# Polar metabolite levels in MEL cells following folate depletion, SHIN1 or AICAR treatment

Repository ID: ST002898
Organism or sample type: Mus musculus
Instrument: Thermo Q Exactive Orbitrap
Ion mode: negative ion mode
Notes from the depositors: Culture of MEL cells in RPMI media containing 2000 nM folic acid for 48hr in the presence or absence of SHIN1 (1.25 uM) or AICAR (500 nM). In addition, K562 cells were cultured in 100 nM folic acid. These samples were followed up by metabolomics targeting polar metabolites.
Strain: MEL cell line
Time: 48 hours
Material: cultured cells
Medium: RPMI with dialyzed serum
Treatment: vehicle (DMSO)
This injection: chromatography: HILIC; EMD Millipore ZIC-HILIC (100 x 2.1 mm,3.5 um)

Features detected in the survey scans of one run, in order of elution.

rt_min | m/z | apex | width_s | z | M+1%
4.30 | 133.052 | 3.1e5 | 11 | - | -
4.30 | 157.033 | 2.9e5 | 44 | - | -
4.30 | 408.083 | 2.8e5 | 11 | - | -
4.30 | 189.078 | 2.3e5 | 10 | - | -
4.30 | 320.067 | 2.3e5 | 10 | - | -
4.30 | 507.113 | 1.4e5 | 17 | - | -
4.30 | 252.062 | 9.5e4 | 13 | - | -
4.33 | 153.030 | 5.1e5 | 16 | - | -
4.33 | 359.073 | 4.6e5 | 13 | - | -
4.33 | 195.041 | 4.1e5 | 14 | - | -
4.33 | 177.040 | 2.4e5 | 41 | - | -
4.33 | 270.025 | 2.3e5 | 21 | - | -
4.33 | 285.072 | 2.2e5 | 23 | - | -
4.33 | 187.062 | 2.0e5 | 16 | - | -
4.33 | 254.078 | 1.1e5 | 18 | - | -
4.33 | 212.067 | 9.2e4 | 26 | - | -
4.33 | 247.046 | 8.7e4 | 53 | - | -
4.33 | 399.041 | 8.6e4 | 13 | - | -
4.33 | 283.030 | 8.4e4 | 11 | - | -
4.35 | 132.056 | 1.0e6 | 10 | - | -
4.35 | 148.051 | 6.2e5 | 17 | - | -
4.35 | 121.052 | 6.0e5 | 11 | - | -
4.35 | 232.046 | 6.0e5 | 40 | - | -
4.35 | 163.062 | 5.5e5 | 17 | - | -
4.35 | 122.036 | 5.3e5 | 18 | - | -
4.35 | 171.067 | 5.3e5 | 10 | - | -
4.35 | 477.100 | 4.8e5 | 14 | - | -
4.35 | 134.036 | 4.7e5 | 18 | - | -
4.35 | 136.051 | 4.2e5 | 20 | - | -
4.35 | 75.026 | 3.5e5 | 20 | - | -
4.35 | 124.051 | 3.4e5 | 21 | - | -
4.35 | 120.056 | 3.0e5 | 18 | - | -
4.35 | 118.041 | 3.0e5 | 13 | - | -
4.35 | 159.067 | 3.0e5 | 10 | - | -
4.35 | 152.046 | 2.4e5 | 18 | - | -
4.35 | 135.067 | 2.2e5 | 13 | - | -
4.35 | 147.067 | 2.1e5 | 11 | - | -
4.35 | 202.073 | 2.1e5 | 18 | - | -
4.35 | 161.047 | 2.0e5 | 21 | - | -
4.35 | 164.046 | 1.9e5 | 17 | - | -
4.35 | 172.063 | 1.9e5 | 23 | - | -
4.35 | 178.062 | 1.8e5 | 17 | - | -
4.35 | 166.062 | 1.7e5 | 18 | - | -
4.35 | 177.078 | 1.7e5 | 27 | - | -
4.35 | 173.046 | 1.7e5 | 20 | - | -
4.35 | 179.057 | 1.6e5 | 17 | - | -
4.35 | 198.078 | 1.6e5 | 29 | - | -
4.35 | 140.046 | 1.5e5 | 13 | - | -
4.35 | 160.051 | 1.4e5 | 40 | - | -
4.35 | 218.067 | 1.4e5 | 16 | - | -
4.35 | 205.073 | 1.4e5 | 20 | - | -
4.35 | 150.031 | 1.3e5 | 13 | - | -
4.35 | 177.030 | 1.3e5 | 23 | - | -
4.35 | 200.094 | 1.2e5 | 16 | - | -
4.35 | 191.094 | 1.2e5 | 13 | - | -
4.35 | 309.046 | 1.1e5 | 28 | - | -
4.35 | 201.078 | 1.1e5 | 34 | - | -
4.35 | 243.099 | 1.1e5 | 13 | - | -
4.35 | 241.083 | 1.0e5 | 31 | - | -
4.35 | 263.078 | 1.0e5 | 16 | - | -
4.35 | 171.041 | 9.4e4 | 54 | - | -
4.35 | 186.986 | 9.0e4 | 17 | - | -
4.35 | 96.009 | 8.3e4 | 18 | - | -
4.37 | 229.035 | 3.0e5 | 17 | - | -
4.37 | 75.001 | 1.5e5 | 13 | - | -
4.37 | 424.099 | 1.2e5 | 33 | - | -
4.37 | 231.051 | 9.7e4 | 34 | - | -
4.37 | 305.015 | 8.7e4 | 26 | - | -
4.40 | 317.062 | 2.5e5 | 30 | - | -
4.40 | 365.036 | 1.7e5 | 16 | - | -
4.40 | 283.067 | 9.9e4 | 17 | - | -
4.40 | 305.062 | 8.6e4 | 28 | - | -
4.40 | 139.015 | 7.9e4 | 29 | - | -
4.42 | 332.062 | 1.9e5 | 21 | - | -
4.42 | 268.046 | 9.8e4 | 16 | - | -
4.44 | 168.041 | 2.0e5 | 6 | - | -
4.47 | 142.996 | 6.5e5 | 7 | - | -
4.47 | 172.958 | 6.5e5 | 6 | - | -
4.47 | 228.996 | 4.3e5 | 9 | - | -
4.47 | 131.036 | 3.5e5 | 7 | - | -
4.47 | 175.062 | 3.3e5 | 7 | - | -
4.47 | 130.041 | 2.9e5 | 6 | - | -
4.47 | 207.014 | 2.6e5 | 17 | - | -
4.47 | 107.025 | 2.6e5 | 20 | - | -
4.47 | 232.924 | 2.2e5 | 17 | - | -
4.47 | 240.062 | 2.2e5 | 17 | - | -
4.47 | 256.057 | 1.8e5 | 9 | - | -
4.47 | 176.010 | 1.7e5 | 11 | - | -
4.47 | 278.023 | 1.6e5 | 26 | - | -
4.47 | 270.073 | 1.4e5 | 11 | - | -
4.47 | 191.057 | 1.4e5 | 11 | - | -
4.47 | 314.091 | 1.4e5 | 17 | - | -
4.47 | 146.036 | 1.2e5 | 11 | - | -
4.47 | 293.089 | 1.1e5 | 13 | - | -
4.47 | 319.047 | 1.1e5 | 11 | - | -
4.47 | 249.025 | 8.9e4 | 14 | - | -
4.49 | 441.052 | 4.4e5 | 13 | - | -
4.49 | 353.036 | 3.4e5 | 18 | - | -
4.49 | 423.078 | 2.4e5 | 27 | - | -
4.49 | 357.074 | 2.1e5 | 13 | - | -
4.49 | 75.014 | 1.9e5 | 21 | - | -
4.49 | 103.032 | 1.7e5 | 14 | - | -
4.49 | 445.090 | 1.5e5 | 16 | - | -
4.49 | 224.056 | 1.2e5 | 18 | - | -
4.49 | 343.078 | 1.1e5 | 50 | - | -
4.49 | 90.010 | 1.1e5 | 16 | - | -
4.49 | 559.117 | 1.0e5 | 14 | - | -
4.49 | 91.030 | 1.0e5 | 17 | - | -
4.49 | 285.025 | 8.8e4 | 11 | - | -
4.49 | 444.094 | 7.9e4 | 11 | - | -
4.51 | 75.011 | 1.1e6 | 16 | - | -
4.51 | 74.992 | 2.5e5 | 16 | - | -
4.51 | 75.014 | 2.5e5 | 10 | - | -
4.51 | 153.991 | 2.4e5 | 26 | - | -
4.51 | 135.971 | 2.2e5 | 54 | - | -
4.51 | 75.016 | 1.8e5 | 13 | - | -
4.51 | 103.012 | 1.6e5 | 9 | - | -
4.51 | 75.001 | 1.4e5 | 27 | - | -
4.51 | 102.995 | 1.3e5 | 27 | - | -
4.51 | 103.015 | 1.2e5 | 13 | - | -
4.54 | 103.011 | 1.1e5 | 10 | - | -
4.56 | 160.061 | 1.5e5 | 18 | - | -
4.59 | 157.014 | 8.6e5 | 20 | - | -
4.59 | 304.067 | 3.8e5 | 43 | - | -
4.59 | 75.026 | 3.6e5 | 17 | - | -
4.59 | 273.025 | 3.3e5 | 17 | - | -
4.59 | 74.991 | 3.1e5 | 7 | - | -
4.59 | 75.012 | 2.8e5 | 14 | - | -
4.59 | 171.077 | 2.4e5 | 11 | - | -
4.59 | 466.083 | 1.8e5 | 14 | - | -
4.59 | 321.027 | 8.6e4 | 17 | - | -
4.61 | 347.023 | 3.7e5 | 14 | - | -
4.61 | 361.039 | 2.8e5 | 20 | - | -
4.61 | 380.083 | 2.4e5 | 14 | - | -
4.61 | 127.015 | 2.1e5 | 24 | - | -
4.61 | 117.014 | 2.0e5 | 10 | - | -
4.61 | 449.038 | 1.9e5 | 11 | - | -
4.61 | 139.001 | 1.7e5 | 27 | - | -
4.61 | 291.035 | 1.5e5 | 6 | - | -
4.61 | 112.999 | 1.4e5 | 23 | - | -
4.61 | 112.985 | 1.3e5 | 38 | - | -
4.61 | 234.007 | 1.2e5 | 30 | - | -
4.61 | 347.062 | 1.1e5 | 57 | - | -
4.61 | 231.051 | 9.5e4 | 18 | - | -
4.61 | 506.095 | 8.7e4 | 20 | - | -
4.63 | 210.986 | 7.0e5 | 31 | - | -
4.63 | 75.012 | 4.8e5 | 16 | - | -
4.63 | 159.030 | 3.6e5 | 27 | - | -
4.63 | 103.008 | 3.4e5 | 16 | - | -
4.63 | 329.012 | 3.3e5 | 13 | - | -
4.63 | 199.072 | 2.2e5 | 21 | - | -
4.63 | 394.965 | 2.0e5 | 17 | - | -
4.63 | 89.021 | 2.0e5 | 13 | - | -
4.63 | 75.017 | 1.4e5 | 4 | - | -
4.63 | 377.034 | 1.3e5 | 16 | - | -
4.66 | 433.023 | 7.8e5 | 17 | - | -
4.66 | 308.991 | 4.4e5 | 16 | - | -
4.66 | 89.021 | 3.3e5 | 16 | - | -
4.66 | 330.015 | 2.4e5 | 10 | - | -
4.66 | 187.044 | 2.0e5 | 18 | - | -
4.66 | 307.030 | 1.9e5 | 27 | - | -
4.68 | 115.999 | 5.4e5 | 14 | - | -
4.68 | 237.025 | 5.2e5 | 11 | - | -
4.68 | 132.012 | 3.7e5 | 14 | - | -
4.68 | 254.030 | 2.0e5 | 18 | - | -
4.70 | 331.011 | 9.5e5 | 11 | - | -
4.70 | 300.987 | 8.9e5 | 11 | - | -
4.70 | 289.037 | 6.0e5 | 18 | - | -
4.70 | 320.955 | 4.1e5 | 17 | - | -
4.70 | 313.037 | 3.4e5 | 18 | - | -
4.70 | 288.929 | 3.2e5 | 18 | - | -
4.70 | 418.031 | 2.3e5 | 16 | - | -
4.70 | 677.046 | 2.3e5 | 17 | - | -
4.70 | 480.993 | 1.9e5 | 11 | - | -
4.70 | 257.028 | 1.8e5 | 13 | - | -
4.70 | 400.997 | 1.2e5 | 10 | - | -
4.70 | 166.051 | 1.1e5 | 21 | - | -
4.70 | 267.035 | 1.0e5 | 13 | - | -
4.70 | 117.053 | 1.0e5 | 21 | - | -
4.70 | 281.051 | 9.8e4 | 14 | - | -
4.73 | 419.027 | 9.5e5 | 14 | 1 | 12
4.73 | 274.025 | 9.5e5 | 14 | - | -
4.73 | 498.109 | 3.6e5 | 27 | 1 | 27
4.73 | 290.056 | 2.9e5 | 14 | - | -
4.73 | 477.052 | 2.2e5 | 21 | - | -
4.73 | 513.018 | 2.0e5 | 9 | - | -
4.73 | 434.027 | 1.1e5 | 16 | - | -
4.73 | 365.072 | 1.1e5 | 23 | - | -
4.75 | 481.064 | 1.7e5 | 17 | - | -
4.75 | 189.057 | 1.4e5 | 13 | - | -
4.75 | 259.026 | 1.3e5 | 13 | - | -
4.75 | 525.072 | 1.1e5 | 11 | - | -
4.75 | 437.037 | 9.3e4 | 16 | - | -
4.78 | 145.052 | 4.0e5 | 13 | - | -
4.78 | 130.041 | 3.2e5 | 7 | - | -
4.78 | 132.030 | 3.1e5 | 10 | - | -
4.78 | 120.056 | 2.9e5 | 6 | - | -
4.78 | 121.040 | 2.1e5 | 6 | - | -
4.78 | 381.031 | 1.5e5 | 46 | - | -
4.78 | 143.108 | 1.3e5 | 56 | - | -
4.78 | 181.062 | 1.3e5 | 19 | - | -
4.78 | 138.019 | 1.2e5 | 47 | - | -
4.78 | 129.055 | 1.1e5 | 37 | - | -
4.78 | 154.014 | 1.0e5 | 40 | - | -
4.78 | 168.954 | 8.4e4 | 24 | - | -
4.78 | 198.004 | 8.1e4 | 23 | - | -
4.80 | 412.045 | 9.6e5 | 18 | 1 | 29
4.80 | 218.030 | 8.1e5 | 21 | - | -
4.80 | 73.029 | 6.7e5 | 18 | - | -
4.80 | 182.990 | 6.6e5 | 34 | - | -
4.80 | 509.077 | 5.1e5 | 11 | - | -
4.80 | 477.069 | 4.2e5 | 10 | - | -
4.80 | 191.008 | 3.2e5 | 20 | - | -
4.80 | 389.016 | 2.8e5 | 20 | - | -
4.80 | 104.035 | 2.8e5 | 13 | - | -
4.80 | 119.035 | 2.3e5 | 41 | - | -
4.80 | 303.016 | 2.3e5 | 7 | - | -
4.80 | 243.050 | 2.3e5 | 17 | - | -
4.80 | 100.012 | 2.0e5 | 18 | - | -
4.80 | 549.090 | 1.9e5 | 7 | - | -
4.80 | 194.042 | 1.8e5 | 33 | - | -
4.80 | 378.072 | 1.7e5 | 27 | - | -
4.80 | 377.053 | 1.5e5 | 43 | - | -
4.80 | 275.057 | 1.3e5 | 21 | - | -
4.80 | 227.019 | 9.9e4 | 34 | - | -
4.80 | 344.062 | 9.8e4 | 37 | - | -
4.80 | 151.003 | 8.5e4 | 9 | - | -
4.80 | 710.075 | 8.5e4 | 20 | - | -
4.82 | 243.012 | 1.0e6 | 36 | 1 | 11
4.82 | 101.024 | 8.8e5 | 34 | - | -
4.82 | 379.068 | 6.7e5 | 11 | 1 | 12
4.82 | 307.084 | 6.4e5 | 14 | - | -
4.82 | 479.083 | 5.7e5 | 7 | - | -
4.82 | 112.004 | 5.1e5 | 21 | - | -
4.82 | 481.023 | 4.7e5 | 11 | - | -
4.82 | 185.009 | 3.9e5 | 19 | - | -
4.82 | 383.046 | 3.8e5 | 19 | - | -
4.82 | 392.064 | 3.6e5 | 19 | - | -
4.82 | 210.041 | 3.0e5 | 23 | - | -
4.82 | 440.068 | 3.0e5 | 19 | - | -
4.82 | 333.027 | 2.9e5 | 28 | - | -
4.82 | 432.118 | 2.2e5 | 30 | - | -
4.82 | 435.058 | 2.1e5 | 16 | - | -
4.82 | 420.046 | 2.1e5 | 20 | - | -
4.82 | 174.012 | 2.1e5 | 23 | - | -
4.82 | 306.087 | 1.9e5 | 16 | - | -
4.82 | 345.027 | 1.9e5 | 20 | - | -
4.82 | 243.080 | 1.7e5 | 21 | - | -
4.82 | 158.046 | 1.7e5 | 21 | - | -
4.82 | 407.064 | 1.6e5 | 30 | - | -
4.82 | 472.094 | 1.5e5 | 27 | - | -
4.82 | 229.083 | 1.5e5 | 37 | - | -
4.82 | 407.027 | 1.4e5 | 16 | - | -
4.82 | 247.026 | 1.4e5 | 40 | - | -
4.82 | 169.014 | 1.2e5 | 21 | - | -
4.82 | 261.025 | 1.1e5 | 44 | - | -
4.82 | 205.054 | 1.1e5 | 26 | - | -
4.82 | 141.019 | 1.1e5 | 13 | - | -
4.82 | 176.028 | 9.4e4 | 66 | - | -
4.82 | 240.051 | 8.0e4 | 24 | - | -
4.85 | 89.028 | 2.7e5 | 10 | - | -
4.85 | 171.030 | 1.7e5 | 24 | - | -
4.85 | 96.993 | 1.3e5 | 16 | - | -
4.89 | 107.036 | 6.7e5 | 6 | - | -
4.89 | 136.051 | 5.0e5 | 6 | - | -
4.89 | 163.062 | 4.3e5 | 6 | - | -
4.89 | 82.041 | 4.3e5 | 9 | - | -
4.89 | 91.030 | 4.2e5 | 6 | - | -
4.89 | 148.051 | 4.2e5 | 7 | - | -
4.89 | 121.052 | 3.9e5 | 7 | - | -
4.89 | 134.036 | 3.8e5 | 6 | - | -
4.89 | 222.051 | 3.6e5 | 7 | - | -
4.89 | 95.025 | 3.0e5 | 16 | - | -
4.89 | 157.052 | 2.8e5 | 16 | - | -
4.89 | 124.051 | 2.6e5 | 16 | - | -
4.89 | 131.036 | 2.5e5 | 7 | - | -
4.89 | 92.025 | 2.4e5 | 7 | - | -
4.89 | 97.041 | 2.4e5 | 7 | - | -
4.89 | 150.067 | 2.3e5 | 16 | - | -
4.89 | 83.014 | 2.1e5 | 20 | - | -
4.89 | 110.036 | 2.0e5 | 6 | - | -
4.89 | 162.067 | 1.7e5 | 10 | - | -
4.89 | 187.062 | 1.3e5 | 19 | - | -
4.89 | 96.009 | 1.2e5 | 10 | - | -
4.89 | 163.051 | 1.2e5 | 33 | - | -
4.89 | 219.034 | 8.2e4 | 16 | - | -
4.92 | 154.998 | 6.8e5 | 53 | - | -
4.92 | 164.071 | 5.5e5 | 16 | 1 | 11
4.92 | 390.036 | 3.6e5 | 14 | - | -
4.92 | 709.071 | 3.2e5 | 23 | - | -
4.92 | 157.123 | 2.2e5 | 109 | - | -
4.92 | 127.999 | 2.0e5 | 20 | - | -
4.92 | 156.075 | 2.0e5 | 11 | - | -
4.92 | 133.041 | 2.0e5 | 17 | - | -
4.92 | 139.051 | 1.8e5 | 52 | - | -
4.92 | 473.035 | 1.8e5 | 23 | - | -
4.92 | 276.072 | 1.3e5 | 67 | - | -
4.92 | 157.014 | 1.0e5 | 10 | - | -
4.92 | 490.100 | 9.1e4 | 21 | - | -
4.94 | 204.051 | 9.4e5 | 24 | - | -
4.94 | 421.043 | 8.6e5 | 24 | 1 | 18
4.94 | 114.019 | 7.5e5 | 31 | - | -
4.94 | 173.095 | 6.5e5 | 16 | - | -
4.94 | 172.025 | 4.2e5 | 36 | - | -
4.94 | 393.048 | 4.1e5 | 21 | - | -
4.94 | 95.980 | 3.8e5 | 70 | - | -
4.94 | 152.980 | 3.5e5 | 41 | - | -
4.94 | 365.053 | 3.3e5 | 11 | - | -
4.94 | 333.046 | 2.9e5 | 24 | - | -
4.94 | 273.072 | 2.7e5 | 36 | - | -
4.94 | 395.046 | 2.7e5 | 23 | - | -
4.94 | 253.019 | 2.6e5 | 27 | - | -
4.94 | 246.061 | 2.1e5 | 69 | - | -
4.94 | 307.112 | 1.5e5 | 30 | - | -
4.94 | 409.043 | 1.3e5 | 24 | - | -
4.94 | 301.067 | 1.3e5 | 39 | - | -
4.94 | 546.090 | 1.3e5 | 20 | - | -
4.94 | 392.052 | 1.2e5 | 19 | - | -
4.94 | 198.965 | 9.8e4 | 17 | - | -
4.97 | 165.019 | 2.8e5 | 72 | - | -
4.97 | 325.004 | 1.9e5 | 27 | - | -
4.97 | 234.061 | 1.2e5 | 56 | - | -
4.99 | 305.051 | 2.1e5 | 32 | - | -
4.99 | 507.079 | 1.1e5 | 19 | - | -
4.99 | 308.992 | 8.3e4 | 20 | - | -
5.01 | 319.067 | 2.9e5 | 30 | - | -
5.01 | 260.040 | 2.6e5 | 13 | - | -
5.01 | 139.015 | 1.1e5 | 22 | - | -
5.01 | 212.020 | 1.1e5 | 31 | - | -
5.01 | 341.099 | 9.8e4 | 20 | - | -
5.01 | 154.087 | 8.3e4 | 75 | - | -
5.04 | 377.073 | 8.5e4 | 33 | - | -
5.06 | 172.958 | 7.4e5 | 7 | - | -
5.06 | 232.924 | 2.9e5 | 4 | - | -
5.06 | 74.025 | 2.0e5 | 76 | - | -
5.06 | 82.030 | 1.3e5 | 62 | - | -
5.06 | 411.067 | 1.1e5 | 20 | - | -
5.08 | 110.025 | 5.2e5 | 70 | - | -
5.08 | 311.088 | 2.7e5 | 20 | - | -
5.08 | 252.110 | 1.7e5 | 22 | - | -
5.08 | 376.069 | 1.4e5 | 26 | - | -
5.08 | 257.041 | 1.4e5 | 26 | - | -
5.08 | 321.027 | 1.1e5 | 36 | - | -
5.08 | 158.009 | 9.8e4 | 42 | - | -
5.08 | 181.050 | 9.5e4 | 32 | - | -
5.08 | 240.012 | 8.0e4 | 24 | - | -
5.11 | 98.025 | 7.6e5 | 57 | - | -
5.11 | 367.052 | 6.2e5 | 26 | - | -
5.11 | 130.051 | 6.1e5 | 46 | - | -
5.11 | 76.970 | 4.0e5 | 62 | - | -
5.11 | 88.988 | 2.8e5 | 27 | - | -
5.11 | 96.977 | 2.1e5 | 69 | - | -
5.11 | 82.954 | 1.8e5 | 19 | - | -
5.11 | 263.088 | 1.8e5 | 24 | - | -
5.11 | 84.045 | 1.6e5 | 57 | - | -
5.11 | 454.083 | 1.2e5 | 14 | - | -
5.11 | 203.039 | 1.0e5 | 49 | - | -
5.11 | 264.072 | 9.1e4 | 49 | - | -
5.11 | 116.983 | 9.0e4 | 37 | - | -
5.11 | 147.049 | 8.6e4 | 49 | - | -
5.13 | 70.030 | 8.2e4 | 55 | - | -
5.18 | 260.046 | 6.2e5 | 20 | - | -
5.18 | 463.090 | 4.0e5 | 13 | - | -
5.18 | 348.062 | 2.9e5 | 6 | - | -
5.18 | 175.041 | 2.5e5 | 11 | - | -
5.18 | 170.046 | 2.5e5 | 32 | - | -
5.18 | 277.073 | 2.0e5 | 10 | - | -
5.18 | 140.046 | 1.5e5 | 20 | - | -
5.18 | 145.031 | 1.4e5 | 10 | - | -
5.18 | 112.040 | 1.3e5 | 70 | - | -
5.18 | 149.035 | 1.0e5 | 23 | - | -
5.18 | 462.093 | 9.9e4 | 19 | - | -
5.18 | 113.996 | 8.5e4 | 33 | - | -
5.20 | 166.054 | 7.4e5 | 101 | - | -
5.20 | 151.051 | 5.6e5 | 20 | - | -
5.20 | 378.085 | 5.3e5 | 16 | 1 | 14
5.20 | 229.046 | 3.9e5 | 36 | - | -
5.20 | 214.035 | 3.6e5 | 49 | - | -
5.20 | 401.057 | 2.5e5 | 23 | - | -
5.20 | 249.025 | 2.1e5 | 29 | - | -
5.20 | 131.046 | 1.5e5 | 14 | - | -
5.20 | 263.058 | 1.4e5 | 23 | - | -
5.20 | 279.053 | 1.2e5 | 17 | - | -
5.20 | 368.055 | 8.0e4 | 22 | - | -
5.23 | 287.004 | 5.0e5 | 52 | 1 | 12
5.23 | 239.067 | 3.9e5 | 46 | - | -
5.23 | 322.078 | 3.7e5 | 62 | - | -
5.23 | 136.028 | 3.7e5 | 17 | - | -
5.23 | 123.020 | 3.6e5 | 20 | - | -
5.23 | 258.061 | 3.2e5 | 32 | - | -
5.23 | 230.067 | 2.9e5 | 45 | - | -
5.23 | 185.056 | 2.3e5 | 55 | - | -
5.23 | 259.045 | 2.0e5 | 43 | - | -
5.23 | 88.040 | 2.0e5 | 49 | - | -
5.23 | 157.014 | 1.7e5 | 37 | - | -
5.23 | 290.051 | 1.6e5 | 32 | - | -
5.23 | 302.051 | 1.5e5 | 50 | - | -
5.23 | 283.057 | 1.5e5 | 50 | - | -
5.23 | 377.089 | 1.3e5 | 20 | - | -
5.23 | 405.096 | 1.3e5 | 22 | - | -
